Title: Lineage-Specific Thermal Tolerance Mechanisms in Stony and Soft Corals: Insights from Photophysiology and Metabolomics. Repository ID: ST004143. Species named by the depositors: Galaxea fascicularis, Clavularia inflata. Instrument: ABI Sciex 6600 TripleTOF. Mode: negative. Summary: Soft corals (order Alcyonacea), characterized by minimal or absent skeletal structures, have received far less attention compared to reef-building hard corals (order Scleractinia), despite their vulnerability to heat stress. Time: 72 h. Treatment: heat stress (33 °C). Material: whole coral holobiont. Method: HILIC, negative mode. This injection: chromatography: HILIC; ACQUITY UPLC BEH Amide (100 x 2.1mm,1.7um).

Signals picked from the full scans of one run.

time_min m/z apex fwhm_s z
0.02 116.9284 6.2e4 24 -
0.34 249.9741 3.6e4 23 -
0.36 319.0156 6.0e4 3 3
0.36 319.6820 5.9e4 3 3
0.37 666.0602 1.8e6 3 1
0.37 664.0656 9.8e4 3 1
0.38 235.0730 4.2e5 3 1
0.38 148.9528 1.5e5 3 -
0.38 337.0448 6.0e4 3 2
0.38 407.1156 5.2e4 3 -
0.38 336.0461 4.6e4 3 2
0.38 561.4111 4.2e4 3 1
0.38 216.0333 4.2e4 3 -
0.38 338.0431 3.6e4 3 -
0.38 221.0564 3.5e4 3 -
0.39 547.4037 3.4e6 3 1
0.39 519.3720 2.3e6 3 1
0.39 591.4277 1.5e6 3 1
0.39 563.3983 1.3e6 3 1
0.39 575.4334 5.7e5 3 1
0.39 635.4540 4.7e5 3 1
0.39 545.3866 4.0e5 3 1
0.39 619.4559 2.5e5 3 -
0.39 589.4128 2.4e5 3 1
0.39 573.4172 1.7e5 3 1
0.39 692.1215 1.3e5 3 1
0.39 663.4844 1.0e5 2 1
0.39 617.4423 8.5e4 3 1
0.39 533.3854 5.4e4 3 1
0.39 517.3546 4.9e4 3 1
0.39 603.4625 4.1e4 3 -
0.39 1018.5526 4.0e4 3 1
0.39 207.0692 4.0e4 3 1
0.39 459.2914 3.8e4 3 1
0.39 225.0334 3.5e4 3 -
0.39 571.4014 3.5e4 3 1
0.39 509.3279 3.4e4 3 1
0.40 607.4293 3.8e5 4 1
0.40 421.2252 2.1e5 4 1
0.41 293.1790 4.7e5 4 1
